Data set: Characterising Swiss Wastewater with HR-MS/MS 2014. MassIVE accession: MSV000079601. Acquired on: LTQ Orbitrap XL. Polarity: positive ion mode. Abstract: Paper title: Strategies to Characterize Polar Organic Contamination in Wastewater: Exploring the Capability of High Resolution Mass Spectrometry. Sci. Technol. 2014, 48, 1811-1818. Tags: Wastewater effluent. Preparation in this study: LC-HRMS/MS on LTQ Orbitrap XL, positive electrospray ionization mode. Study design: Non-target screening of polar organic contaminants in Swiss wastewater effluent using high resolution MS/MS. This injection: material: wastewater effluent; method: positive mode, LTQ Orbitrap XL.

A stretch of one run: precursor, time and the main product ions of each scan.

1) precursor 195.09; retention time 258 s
(113.0305, 0.123);(137.8994, 0.464);(148.9392, 0.477);(149.9002, 0.941);(152.9435, 0.125);(162.8898, 0.114);(164.9224, 0.119);(166.9975, 0.156);(176.9613, 1.000);(177.9080, 0.327)

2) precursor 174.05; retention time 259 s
(100.0271, 0.028);(103.9790, 0.109);(117.9872, 0.068);(131.9520, 0.378);(141.8746, 0.179);(144.9604, 0.092);(145.8857, 1.000);(156.0132, 0.661);(156.8851, 0.164);(158.9778, 0.126)

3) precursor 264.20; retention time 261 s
(134.9470, 0.392);(172.0014, 0.863);(174.9320, 0.124);(204.0509, 0.070);(217.9796, 0.181);(219.0528, 0.065);(228.0177, 0.064);(236.0734, 0.085);(245.9793, 1.000);(246.8573, 0.184)

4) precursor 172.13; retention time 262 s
(88.9128, 0.064);(98.9824, 0.052);(99.9284, 0.088);(111.9239, 0.097);(113.9751, 0.083);(125.9613, 0.219);(127.8990, 0.206);(129.8775, 0.056);(153.9295, 1.000);(154.9727, 0.117)

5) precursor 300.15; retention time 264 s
(168.0648, 0.045);(211.0560, 0.061);(226.9044, 1.000);(253.9987, 0.108);(255.9946, 0.043);(264.0628, 0.064);(264.9597, 0.069);(271.9343, 0.042);(281.9691, 0.570);(282.9819, 0.272)

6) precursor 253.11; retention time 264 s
(153.0271, 0.223);(171.0187, 0.077);(193.0232, 0.334);(206.9278, 0.491);(209.0403, 0.101);(216.9790, 0.113);(221.0467, 0.102);(225.0880, 0.105);(234.9858, 1.000);(235.9533, 0.215)

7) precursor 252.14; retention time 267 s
(148.9413, 0.507);(164.9337, 0.086);(191.9677, 0.102);(205.9497, 0.445);(208.0036, 0.125);(216.0398, 0.078);(219.9023, 0.072);(224.1333, 0.124);(234.0268, 1.000);(234.8759, 0.610)

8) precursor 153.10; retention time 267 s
(83.9230, 0.155);(93.0043, 0.406);(97.1215, 0.101);(107.0760, 0.137);(108.9639, 0.360);(109.9436, 0.101);(111.0540, 0.263);(124.8641, 0.670);(135.0272, 1.000);(135.9856, 0.343)

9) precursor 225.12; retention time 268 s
(150.8721, 0.049);(165.0091, 0.049);(178.9543, 0.152);(180.9956, 0.173);(183.0284, 0.057);(188.9670, 0.067);(193.0478, 0.089);(197.0425, 0.047);(206.9037, 1.000);(207.9031, 0.238)

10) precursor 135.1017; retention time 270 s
(57.0833, 0.022);(88.8802, 0.181);(92.9667, 0.299);(99.0833, 0.027);(103.0000, 0.031);(107.0006, 1.000);(116.9390, 0.214);(118.9569, 0.041)

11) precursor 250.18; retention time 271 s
(100.8520, 0.084);(118.9610, 0.066);(149.9789, 0.932);(189.9329, 0.072);(203.8935, 0.179);(204.8928, 0.069);(218.0587, 0.069);(222.0119, 0.067);(231.9442, 1.000);(232.9764, 0.167)

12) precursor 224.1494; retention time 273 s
(133.9395, 0.164);(134.9188, 0.452);(162.0369, 0.123);(169.9862, 0.355);(180.9468, 0.151);(183.9235, 0.343);(194.0072, 0.126);(198.0467, 0.081);(207.9466, 1.000);(208.8738, 0.406)

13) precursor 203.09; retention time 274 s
(111.0902, 0.146);(141.9164, 0.111);(142.9276, 0.171);(149.9577, 0.108);(156.8311, 0.101);(160.9163, 0.327);(170.9282, 0.116);(174.9667, 0.411);(184.9191, 1.000);(185.7780, 0.275)

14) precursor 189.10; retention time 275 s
(130.9013, 0.155);(131.9269, 0.077);(132.9757, 0.072);(145.9039, 0.370);(146.9520, 0.156);(156.9208, 0.211);(160.9293, 0.258);(170.8644, 1.000);(172.0783, 0.162);(174.0009, 0.120)

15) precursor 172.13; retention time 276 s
(89.0003, 0.088);(89.9795, 0.074);(92.8691, 0.423);(100.0442, 0.113);(111.9313, 0.108);(125.9176, 0.459);(139.8801, 0.354);(143.9870, 0.110);(153.9049, 1.000);(154.8956, 0.363)

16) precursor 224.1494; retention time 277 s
(133.9531, 0.056);(134.9028, 0.320);(166.0067, 0.096);(169.9201, 0.419);(179.9887, 0.108);(183.9926, 0.349);(189.9374, 0.074);(194.0109, 0.060);(207.9159, 1.000);(208.8818, 0.211)

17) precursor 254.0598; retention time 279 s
(107.9045, 0.119);(146.9463, 0.569);(147.9030, 0.134);(155.8342, 1.000);(159.9735, 0.153);(187.9197, 0.990);(189.8988, 0.324);(193.9079, 0.405);(235.9174, 0.659);(236.9069, 0.134)

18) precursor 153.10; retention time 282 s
(70.9253, 0.110);(84.0084, 0.071);(92.9638, 0.188);(94.9217, 0.065);(106.9940, 0.100);(108.9452, 0.091);(111.0110, 0.141);(124.9838, 0.270);(134.9625, 1.000);(135.8959, 0.559)

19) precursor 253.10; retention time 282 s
(178.9745, 0.043);(195.9248, 0.086);(206.9166, 0.282);(207.9654, 0.075);(208.8844, 0.048);(209.9541, 0.652);(216.9927, 0.042);(225.0417, 0.062);(234.9723, 1.000);(235.9349, 0.137)

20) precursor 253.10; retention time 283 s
(72.9869, 0.057);(107.0487, 0.180);(117.0561, 0.061);(133.0647, 0.148);(153.0890, 0.070);(179.0673, 0.190);(196.0977, 0.072);(201.1270, 0.109);(208.0758, 0.249);(210.0911, 1.000)

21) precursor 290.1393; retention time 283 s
(167.9197, 0.352);(168.9280, 0.438);(231.0731, 0.075);(245.0479, 0.243);(246.9766, 0.201);(249.0587, 0.091);(259.0868, 0.091);(262.9248, 0.135);(272.9341, 1.000);(273.9397, 0.148)

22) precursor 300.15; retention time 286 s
(165.0241, 0.172);(200.0604, 0.160);(239.9475, 0.115);(253.9336, 0.112);(255.0832, 0.069);(255.9289, 0.100);(264.9745, 0.131);(268.0005, 0.128);(281.9708, 1.000);(282.8552, 0.356)

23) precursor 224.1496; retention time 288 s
(169.9666, 0.354);(179.8912, 0.181);(181.9574, 0.085);(183.9184, 0.279);(193.9689, 0.056);(196.9933, 0.078);(198.0209, 0.151);(207.9653, 1.000);(208.8697, 0.327);(210.9453, 0.342)

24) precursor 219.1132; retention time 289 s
(66.0762, 0.024);(100.0416, 0.025);(120.0791, 0.031);(129.0516, 0.031);(131.0865, 0.032);(153.0750, 0.024);(159.0914, 1.000);(173.1072, 0.156);(201.1022, 0.407);(219.1110, 0.058)

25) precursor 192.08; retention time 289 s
(91.8856, 0.131);(119.8682, 0.494);(121.9373, 0.082);(145.9136, 0.391);(149.0296, 0.055);(149.9386, 0.092);(156.1229, 0.075);(163.9568, 0.157);(173.9720, 1.000);(174.8848, 0.284)

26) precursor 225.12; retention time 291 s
(105.8517, 0.218);(131.8594, 0.201);(165.0285, 0.090);(178.9865, 0.180);(180.9381, 0.095);(183.0475, 0.058);(188.8643, 0.069);(193.0123, 0.064);(206.9592, 1.000);(208.0526, 0.226)

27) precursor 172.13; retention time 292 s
(88.9338, 0.082);(89.9990, 0.062);(92.9822, 0.078);(111.9684, 0.080);(125.8942, 1.000);(127.9061, 0.198);(136.9535, 0.097);(144.0830, 0.168);(153.9696, 0.989);(154.9059, 0.519)

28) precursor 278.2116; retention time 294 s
(116.8876, 0.064);(118.8925, 1.000);(157.9467, 0.804);(210.0169, 0.105);(231.9398, 0.172);(233.9809, 0.067);(241.9977, 0.063);(249.9525, 0.084);(259.9432, 0.867);(261.0298, 0.170)

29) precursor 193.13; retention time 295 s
(116.9914, 0.070);(132.8902, 0.120);(137.0423, 0.036);(146.9920, 0.074);(150.8791, 0.075);(160.9004, 0.356);(161.9622, 0.036);(164.9413, 0.195);(174.9088, 0.584);(175.9851, 1.000)

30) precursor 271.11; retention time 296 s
(195.0467, 0.141);(196.0153, 0.068);(197.9506, 0.083);(224.9788, 0.098);(227.0039, 0.079);(234.8930, 0.079);(238.9197, 0.225);(243.1128, 0.121);(252.9811, 1.000);(253.9610, 0.195)

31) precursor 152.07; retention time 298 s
(71.8956, 0.016);(80.9708, 0.026);(94.9375, 0.024);(107.9436, 0.038);(109.8903, 0.054);(110.9268, 0.016);(116.9699, 0.033);(124.0414, 0.070);(133.9413, 0.228);(134.8818, 1.000)

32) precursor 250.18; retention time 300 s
(97.8579, 0.062);(102.0494, 0.055);(119.9012, 0.155);(160.8602, 0.163);(165.0496, 0.064);(190.0556, 0.070);(203.9951, 0.284);(222.0036, 0.063);(231.9270, 1.000);(233.0133, 0.078)

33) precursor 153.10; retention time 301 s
(82.8818, 0.152);(83.9453, 0.118);(92.8882, 0.129);(105.0067, 0.057);(106.9152, 0.206);(108.8901, 0.170);(110.9925, 0.146);(124.8624, 1.000);(134.8780, 0.782);(136.0189, 0.232)

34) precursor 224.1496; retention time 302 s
(151.9944, 0.059);(166.9031, 0.067);(169.9488, 0.258);(179.9945, 0.087);(183.9960, 0.220);(194.0484, 0.068);(198.0036, 0.050);(207.8984, 1.000);(208.8458, 0.222);(210.9361, 0.194)

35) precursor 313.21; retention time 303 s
(248.9773, 0.047);(252.9979, 0.079);(266.9914, 0.114);(268.9513, 0.157);(271.0803, 0.054);(276.9001, 0.071);(281.0903, 0.084);(285.0564, 0.102);(294.9977, 1.000);(295.9223, 0.195)

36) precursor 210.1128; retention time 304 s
(123.9642, 0.058);(125.9458, 0.053);(127.9035, 0.181);(155.8716, 1.000);(165.8991, 0.112);(169.9868, 0.874);(180.9838, 0.046);(183.9314, 0.060);(193.9294, 0.826);(194.9522, 0.098)

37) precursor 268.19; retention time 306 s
(97.9862, 0.164);(115.8862, 0.548);(158.9955, 0.267);(175.9689, 0.188);(190.9549, 0.633);(217.9855, 0.326);(226.0974, 0.241);(237.0299, 0.224);(249.9212, 1.000);(250.9786, 0.676)

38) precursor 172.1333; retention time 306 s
(88.9645, 0.058);(100.0228, 0.038);(109.0316, 0.042);(111.9692, 0.038);(126.0116, 0.087);(127.8644, 0.158);(129.9239, 0.083);(136.9234, 0.066);(153.9512, 0.375);(154.9330, 1.000)

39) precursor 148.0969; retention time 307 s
(80.0351, 0.071);(85.8789, 0.056);(93.9167, 0.032);(106.9637, 0.228);(108.0912, 0.181);(118.0353, 0.126);(119.0406, 0.093);(121.9424, 1.000);(131.9763, 0.819);(132.9735, 0.395)

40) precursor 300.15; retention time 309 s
(200.1999, 0.132);(201.9781, 0.246);(210.9209, 0.152);(253.9996, 0.271);(255.9121, 0.123);(265.0738, 0.228);(267.9516, 0.130);(271.9417, 0.151);(282.0014, 1.000);(282.9542, 0.711)

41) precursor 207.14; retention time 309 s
(138.9590, 0.067);(144.9778, 0.087);(147.0562, 0.135);(151.0114, 0.107);(160.8875, 0.466);(163.0943, 0.097);(165.0271, 0.119);(174.9445, 0.200);(178.9234, 0.485);(188.9335, 1.000)

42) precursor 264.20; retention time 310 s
(133.9671, 0.037);(153.9042, 0.061);(177.8386, 0.028);(203.8877, 0.048);(218.1015, 0.172);(220.0378, 0.036);(221.9335, 0.057);(235.9980, 0.063);(245.9818, 1.000);(246.9610, 0.154)

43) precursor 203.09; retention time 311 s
(120.9117, 0.210);(126.9457, 0.155);(142.9642, 0.112);(147.0026, 0.146);(159.0639, 0.125);(160.1033, 0.126);(161.0190, 0.171);(174.9576, 0.701);(184.9572, 1.000);(185.8828, 0.215)

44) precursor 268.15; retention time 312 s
(115.9711, 0.117);(191.0260, 0.159);(207.9011, 0.098);(221.9725, 0.152);(225.0641, 0.072);(236.1575, 0.060);(237.0883, 0.106);(239.9875, 0.172);(249.9998, 1.000);(250.9124, 0.833)

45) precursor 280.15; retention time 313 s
(106.9078, 0.522);(163.9410, 0.169);(200.9341, 0.330);(218.9603, 0.203);(219.9946, 0.056);(233.9357, 0.076);(247.9793, 0.100);(252.1214, 0.048);(262.0144, 1.000);(262.8425, 0.157)

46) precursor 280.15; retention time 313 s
(107.0486, 1.000);(135.0440, 0.132);(139.9221, 0.052);(149.8966, 0.055);(157.9465, 0.050);(164.0667, 0.055);(164.1064, 0.148);(186.0769, 0.048);(201.1269, 0.226);(262.1797, 0.218)

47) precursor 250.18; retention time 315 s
(164.9491, 0.168);(192.1092, 0.144);(203.9807, 0.425);(205.9631, 0.159);(208.0008, 0.270);(213.8780, 0.098);(218.0197, 0.102);(222.0644, 0.207);(231.9709, 1.000);(232.9565, 0.285)

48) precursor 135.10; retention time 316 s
(58.9804, 0.384);(64.9167, 0.028);(79.0519, 0.111);(89.0000, 0.029);(92.8779, 0.113);(103.0833, 0.027);(107.0318, 1.000);(124.9167, 0.054)

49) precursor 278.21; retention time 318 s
(118.9271, 1.000);(148.9482, 0.145);(157.9133, 0.584);(159.9576, 0.184);(178.0408, 0.188);(209.9587, 0.124);(231.9071, 0.135);(249.8985, 0.154);(259.9461, 0.964);(260.9576, 0.218)

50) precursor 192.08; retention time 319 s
(90.9678, 0.025);(131.9048, 0.025);(133.9357, 0.024);(145.8535, 0.051);(149.9509, 0.049);(156.1115, 0.069);(159.8208, 0.030);(163.8970, 0.144);(173.9868, 1.000);(174.8774, 0.229)

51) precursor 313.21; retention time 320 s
(222.0435, 0.076);(231.0604, 0.048);(243.0074, 0.046);(244.0453, 0.076);(248.9997, 0.043);(264.0532, 0.041);(265.0297, 1.000);(267.0156, 0.064);(294.9901, 0.483);(295.9684, 0.182)

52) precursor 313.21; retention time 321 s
(51.9070, 0.149);(84.8898, 0.147);(126.0504, 0.170);(155.0870, 0.157);(164.9516, 0.161);(203.1771, 0.165);(203.1834, 0.164);(220.2127, 0.178);(231.1403, 0.334);(265.1529, 1.000)

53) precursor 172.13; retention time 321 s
(88.8688, 0.162);(124.0009, 0.104);(126.0032, 0.215);(127.9586, 0.187);(129.9750, 0.088);(136.8826, 0.132);(139.8289, 1.000);(144.0724, 0.098);(153.9311, 0.724);(154.9124, 0.807)

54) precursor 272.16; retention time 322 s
(198.9394, 0.128);(213.0944, 0.082);(225.9898, 0.118);(228.0974, 0.123);(230.0229, 0.152);(237.1212, 0.081);(243.0898, 0.100);(244.0784, 0.135);(253.9538, 1.000);(254.9100, 0.199)

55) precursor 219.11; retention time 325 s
(112.9014, 0.173);(134.8952, 0.123);(158.9368, 0.198);(161.9337, 0.754);(172.9752, 0.174);(173.8990, 0.614);(186.9913, 0.104);(190.9620, 0.196);(200.9655, 1.000);(201.9292, 0.470)

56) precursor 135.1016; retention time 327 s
(78.9577, 0.207);(93.1148, 0.142);(106.9993, 1.000);(116.8516, 0.228)

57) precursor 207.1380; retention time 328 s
(146.8925, 0.119);(148.9834, 0.104);(150.9807, 0.140);(160.9759, 0.351);(162.9111, 0.105);(164.9710, 0.228);(174.8962, 0.093);(179.0393, 0.271);(188.9637, 1.000);(191.8867, 0.234)

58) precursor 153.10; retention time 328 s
(68.9040, 0.130);(93.0901, 0.065);(94.9943, 0.096);(106.8809, 0.260);(108.9493, 0.096);(110.8758, 0.251);(120.9539, 0.069);(124.8521, 0.615);(134.8626, 1.000);(135.9467, 0.292)

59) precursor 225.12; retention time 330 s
(138.9273, 0.135);(152.8689, 0.094);(164.9560, 0.075);(167.9303, 0.139);(178.9917, 0.152);(179.9420, 0.098);(180.9855, 0.512);(188.9421, 0.074);(206.9414, 1.000);(207.9089, 0.081)

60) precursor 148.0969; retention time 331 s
(74.0000, 0.020);(88.8667, 0.056);(105.0208, 0.176);(105.9373, 0.115);(106.9867, 0.224);(107.8725, 0.535);(122.0119, 0.331);(131.9951, 0.490);(132.9138, 1.000);(133.8710, 0.038)
